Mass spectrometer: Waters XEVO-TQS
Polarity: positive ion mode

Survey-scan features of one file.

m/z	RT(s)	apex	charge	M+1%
609.369	8	1.3e7	-	-
760.747	10	1.4e7	-	-
415.030	13	1.4e7	-	-
402.035	13	1.4e7	-	-
326.241	14	1.5e7	-	-
393.009	14	1.2e7	-	-
760.811	15	1.4e7	-	-
760.875	16	1.4e7	-	-
761.067	19	1.3e7	-	-
687.075	19	1.3e7	-	-
267.794	21	1.5e7	-	-
348.775	21	1.3e7	-	-
326.433	23	1.3e7	-	-
268.498	24	1.5e7	-	-
180.727	26	1.3e7	-	-
326.113	26	1.3e7	-	-
488.197	28	1.5e7	-	-
757.355	28	1.2e7	-	-
326.561	29	1.4e7	-	-
834.354	30	1.4e7	-	-
834.418	30	1.3e7	-	-
326.498	31	1.5e7	-	-
402.355	31	1.4e7	-	-
305.692	33	1.3e7	-	-
401.971	34	1.3e7	-	-
488.389	35	1.4e7	-	-
268.498	36	1.3e7	-	-
612.377	36	1.3e7	-	-
686.883	37	1.5e7	-	-
612.313	37	1.5e7	-	-
154.606	37	1.5e7	-	-
488.325	37	1.3e7	-	-
415.158	38	2.0e7	-	-
415.030	38	1.9e7	-	-
415.222	38	1.8e7	-	-
415.094	38	1.8e7	-	-
686.627	38	1.6e7	-	-
415.350	38	1.5e7	-	-
415.414	38	1.5e7	-	-
542.606	38	1.5e7	-	-
414.774	38	1.5e7	-	-
686.563	38	1.4e7	-	-
535.501	39	1.3e7	-	-
834.226	42	1.5e7	-	-
144.555	42	1.4e7	-	-
145.067	43	2.2e7	-	-
145.003	43	2.1e7	-	-
144.939	43	2.1e7	-	-
145.131	43	2.0e7	-	-
144.811	43	1.9e7	-	-
145.195	43	1.8e7	-	-
144.875	43	1.7e7	-	-
144.747	43	1.6e7	-	-
834.098	43	1.6e7	-	-
144.683	43	1.5e7	-	-
760.683	43	1.5e7	-	-
536.333	43	1.4e7	-	-
761.131	43	1.2e7	-	-
358.505	44	2.3e7	-	-
358.377	44	2.2e7	-	-
356.969	44	2.2e7	-	-
371.244	44	2.2e7	-	-
359.018	44	2.2e7	-	-
356.713	44	2.1e7	-	-
356.521	44	2.1e7	-	-
356.585	44	2.1e7	-	-
359.146	44	2.0e7	-	-
356.905	44	2.0e7	-	-
356.649	44	2.0e7	-	-
356.841	44	2.0e7	-	-
371.308	44	1.7e7	-	-
357.097	44	1.7e7	-	-
358.313	44	1.7e7	-	-
371.180	44	1.7e7	-	-
415.286	44	1.7e7	-	-
686.819	44	1.6e7	-	-
370.796	44	1.6e7	-	-
371.116	44	1.6e7	-	-
761.195	44	1.3e7	-	-
370.924	46	2.1e7	-	-
371.052	46	2.0e7	-	-
370.988	46	1.7e7	-	-
760.555	46	1.7e7	-	-
761.067	46	1.6e7	-	-
269.458	48	2.2e7	-	-
262.864	48	1.5e7	-	-
263.184	48	1.2e7	-	-
262.800	49	1.7e7	-	-
269.394	49	1.6e7	-	-
262.736	49	1.5e7	-	-
179.382	49	1.5e7	-	-
162.097	49	1.3e7	-	-
162.161	49	1.3e7	-	-
262.480	49	1.2e7	-	-
252.941	49	1.2e7	-	-
161.777	49	1.1e7	-	-
344.806	49	1.1e7	-	-
272.019	49	1.1e7	-	-
161.841	49	1.1e7	-	-
269.010	49	1.0e7	-	-
271.827	49	1.0e7	-	-
252.813	49	9.9e6	-	-
271.891	49	9.8e6	-	-
252.685	49	9.6e6	-	-
344.678	49	9.6e6	-	-
179.447	49	8.9e6	-	-
267.410	50	1.9e7	-	-
263.056	50	1.7e7	-	-
262.672	50	1.6e7	-	-
161.969	50	1.3e7	-	-
161.713	50	1.3e7	-	-
250.893	50	1.2e7	-	-
253.069	50	1.2e7	-	-
268.946	50	1.2e7	-	-
344.998	50	1.1e7	-	-
801.455	50	1.1e7	-	-
251.085	50	1.1e7	-	-
344.550	50	1.1e7	-	-
344.742	50	1.0e7	-	-
268.690	50	1.0e7	-	-
344.934	50	1.0e7	-	-
252.621	50	9.6e6	-	-
268.370	50	9.4e6	-	-
268.562	50	9.2e6	-	-
250.509	50	8.8e6	-	-
253.197	50	8.6e6	-	-
798.703	51	2.2e7	-	-
799.663	51	1.9e7	-	-
798.575	51	1.8e7	-	-
270.290	51	1.6e7	-	-
801.199	51	1.4e7	-	-
268.818	51	1.4e7	-	-
801.583	51	1.2e7	-	-
269.138	51	1.2e7	-	-
269.074	51	1.2e7	-	-
268.626	51	1.1e7	-	-
252.877	51	1.1e7	-	-
268.498	51	1.0e7	-	-
251.021	51	1.0e7	-	-
161.649	51	1.0e7	-	-
269.202	51	9.2e6	-	-
253.133	51	8.5e6	-	-
251.213	51	6.7e6	-	-
800.047	52	1.9e7	-	-
800.687	52	1.6e7	-	-
268.754	52	1.2e7	-	-
155.054	52	9.2e6	-	-
252.557	52	8.8e6	-	-
798.959	53	2.3e7	-	-
799.279	53	2.2e7	-	-
799.343	53	2.2e7	-	-
799.151	53	2.2e7	-	-
799.727	53	1.9e7	-	-
800.751	53	1.7e7	-	-
801.007	53	1.6e7	-	-
250.637	53	1.1e7	-	-
802.159	53	9.3e6	-	-
270.354	53	8.2e6	-	-
799.919	54	2.0e7	-	-
799.471	54	1.9e7	-	-
799.599	54	1.9e7	-	-
800.559	54	1.8e7	-	-
799.983	54	1.8e7	-	-
800.879	54	1.7e7	-	-
800.943	54	1.7e7	-	-
800.623	54	1.7e7	-	-
800.239	54	1.7e7	-	-
801.135	54	1.6e7	-	-
800.111	55	1.9e7	-	-
800.303	55	1.7e7	-	-
800.175	55	1.6e7	-	-
798.383	55	1.5e7	-	-
801.263	55	1.4e7	-	-
801.647	55	1.1e7	-	-
802.095	55	9.4e6	-	-
761.387	55	8.8e6	-	-
799.087	56	2.2e7	-	-
799.535	56	2.0e7	-	-
800.431	56	1.7e7	-	-
800.367	56	1.7e7	-	-
801.071	56	1.6e7	-	-
798.447	56	1.6e7	-	-
757.355	56	1.5e7	-	-
835.058	56	1.2e7	-	-
834.866	56	1.2e7	-	-
835.250	56	9.1e6	-	-
799.215	57	2.3e7	-	-
798.639	57	2.1e7	-	-
799.407	57	2.0e7	-	-
798.511	57	1.9e7	-	-
799.791	57	1.9e7	-	-
834.226	57	1.8e7	-	-
800.495	57	1.7e7	-	-
834.290	57	1.7e7	-	-
800.815	57	1.7e7	-	-
834.354	57	1.7e7	-	-
831.410	57	1.6e7	-	-
801.327	57	1.5e7	-	-
835.122	57	1.3e7	-	-
834.546	57	1.3e7	-	-
834.738	57	1.3e7	-	-
834.802	57	1.3e7	-	-
801.391	57	1.3e7	-	-
834.674	57	1.2e7	-	-
801.519	57	1.2e7	-	-
834.610	57	1.2e7	-	-
834.994	57	1.0e7	-	-
802.031	57	1.0e7	-	-
801.775	57	9.9e6	-	-
801.711	57	9.8e6	-	-
835.314	57	9.3e6	-	-
687.267	57	9.2e6	-	-
761.835	57	8.9e6	-	-
498.119	57	8.7e6	-	-
750.890	58	1.7e7	-	-
760.939	58	1.4e7	-	-
831.346	58	1.3e7	-	-
834.930	58	1.2e7	-	-
761.259	58	1.0e7	-	-
751.466	58	9.7e6	-	-
751.594	58	8.9e6	-	-
751.146	59	1.7e7	-	-
750.762	59	1.6e7	-	-
750.954	59	1.5e7	-	-
750.826	59	1.5e7	-	-
750.698	59	1.5e7	-	-
834.418	59	1.5e7	-	-
535.693	59	1.5e7	-	-
750.634	59	1.5e7	-	-
751.210	59	1.4e7	-	-
686.947	59	1.4e7	-	-
761.003	59	1.3e7	-	-
751.274	59	1.3e7	-	-
751.338	59	1.3e7	-	-
687.139	59	1.2e7	-	-
537.229	59	1.0e7	-	-
537.357	59	1.0e7	-	-
370.860	60	1.6e7	-	-
612.249	60	1.5e7	-	-
536.077	60	1.5e7	-	-
687.011	60	1.4e7	-	-
686.627	60	1.3e7	-	-
415.478	60	1.2e7	-	-
503.111	60	1.1e7	-	-
610.329	61	2.3e7	-	-
261.136	61	2.1e7	-	-
751.018	61	1.7e7	-	-
261.072	61	1.6e7	-	-
349.287	61	1.6e7	-	-
415.350	61	1.6e7	-	-
260.944	61	1.5e7	-	-
260.816	61	1.5e7	-	-
611.481	61	1.5e7	-	-
686.883	61	1.4e7	-	-
414.902	61	1.4e7	-	-
536.269	61	1.4e7	-	-
610.969	62	2.0e7	-	-
610.777	62	1.9e7	-	-
612.057	62	1.8e7	-	-
261.008	62	1.7e7	-	-
611.225	62	1.7e7	-	-
261.264	62	1.6e7	-	-
348.903	62	1.6e7	-	-
751.082	62	1.6e7	-	-
260.880	62	1.5e7	-	-
349.223	62	1.5e7	-	-
261.200	62	1.5e7	-	-
536.205	62	1.5e7	-	-
349.159	62	1.5e7	-	-
349.095	62	1.4e7	-	-
348.967	62	1.4e7	-	-
260.752	62	1.3e7	-	-
371.372	62	1.3e7	-	-
687.075	62	1.2e7	-	-
611.993	64	1.7e7	-	-
611.609	64	1.7e7	-	-
535.821	64	1.7e7	-	-
612.185	64	1.7e7	-	-
611.737	64	1.6e7	-	-
349.031	64	1.5e7	-	-
414.966	64	1.5e7	-	-
537.165	64	1.5e7	-	-
348.839	64	1.4e7	-	-
537.101	64	1.4e7	-	-
392.881	64	1.3e7	-	-
393.009	64	1.3e7	-	-
536.845	64	1.3e7	-	-
569.875	65	2.2e7	-	-
542.670	65	1.9e7	-	-
571.475	65	1.9e7	-	-
571.091	65	1.8e7	-	-
542.734	65	1.8e7	-	-
571.411	65	1.8e7	-	-
612.121	65	1.6e7	-	-
535.949	65	1.6e7	-	-
571.283	65	1.6e7	-	-
516.874	65	1.6e7	-	-
570.771	66	2.3e7	-	-
569.939	66	2.2e7	-	-
570.835	66	2.1e7	-	-
542.606	66	2.1e7	-	-
570.963	66	2.1e7	-	-
516.810	66	2.0e7	-	-
610.521	66	1.9e7	-	-
541.902	66	1.9e7	-	-
488.709	66	1.9e7	-	-
541.966	66	1.9e7	-	-
571.219	66	1.8e7	-	-
571.347	66	1.8e7	-	-
571.155	66	1.8e7	-	-
570.899	66	1.7e7	-	-
571.027	66	1.7e7	-	-
571.603	66	1.6e7	-	-
535.629	66	1.5e7	-	-
610.393	67	2.2e7	-	-
611.353	67	1.7e7	-	-
541.838	67	1.6e7	-	-
571.539	67	1.5e7	-	-
571.667	67	1.5e7	-	-
612.313	67	1.3e7	-	-
401.971	68	2.2e7	-	-
401.843	68	2.2e7	-	-
402.611	68	1.9e7	-	-
686.563	68	1.5e7	-	-
326.561	69	2.2e7	-	-
325.921	69	2.1e7	-	-
325.857	69	1.8e7	-	-
326.626	69	1.7e7	-	-
268.370	70	2.1e7	-	-
268.498	70	2.0e7	-	-
388.720	70	1.9e7	-	-
268.434	71	2.0e7	-	-
362.794	71	2.0e7	-	-
610.841	71	1.9e7	-	-
268.178	72	2.2e7	-	-
334.756	72	2.1e7	-	-
536.013	72	1.7e7	-	-
334.820	72	1.6e7	-	-
268.562	72	1.5e7	-	-
239.754	73	2.1e7	-	-
240.586	73	1.9e7	-	-
536.077	74	1.5e7	-	-
305.692	75	1.9e7	-	-
154.606	75	1.7e7	-	-
485.700	75	1.6e7	-	-
609.433	78	1.7e7	-	-
611.545	79	1.5e7	-	-
611.673	80	1.6e7	-	-
834.354	80	1.4e7	-	-
542.670	80	1.4e7	-	-
610.649	83	1.9e7	-	-
331.555	83	1.8e7	-	-
612.249	83	1.5e7	-	-
535.885	85	1.7e7	-	-
536.141	85	1.5e7	-	-
760.939	85	1.3e7	-	-
535.757	86	1.6e7	-	-
535.629	86	1.5e7	-	-
140.329	87	1.4e7	-	-
686.627	87	1.3e7	-	-
536.205	87	1.3e7	-	-
609.497	88	2.2e7	-	-
611.801	88	1.8e7	-	-
154.542	88	1.4e7	-	-
611.865	89	1.8e7	-	-
180.983	89	1.6e7	-	-
488.581	89	1.4e7	-	-
611.289	90	1.8e7	-	-
535.565	90	1.6e7	-	-
760.875	90	1.5e7	-	-
402.548	90	1.3e7	-	-
612.313	90	1.3e7	-	-
415.222	91	1.4e7	-	-
686.563	91	1.4e7	-	-
460.672	91	1.3e7	-	-
155.246	93	1.4e7	-	-
402.483	96	1.4e7	-	-
348.839	96	1.4e7	-	-
348.775	96	1.3e7	-	-
611.417	97	1.5e7	-	-
348.967	98	1.6e7	-	-
686.755	98	1.3e7	-	-
542.606	99	1.5e7	-	-
686.691	99	1.3e7	-	-
181.111	101	1.3e7	-	-
535.757	102	1.7e7	-	-
686.819	104	1.4e7	-	-
349.159	105	1.6e7	-	-
541.902	105	1.4e7	-	-
537.037	105	1.2e7	-	-
686.627	106	1.4e7	-	-
348.711	106	1.2e7	-	-
401.907	107	1.2e7	-	-
536.205	108	1.4e7	-	-
686.883	108	1.3e7	-	-
760.619	109	1.3e7	-	-
542.670	109	1.2e7	-	-
326.049	112	1.4e7	-	-
154.606	112	1.3e7	-	-
180.727	112	1.3e7	-	-
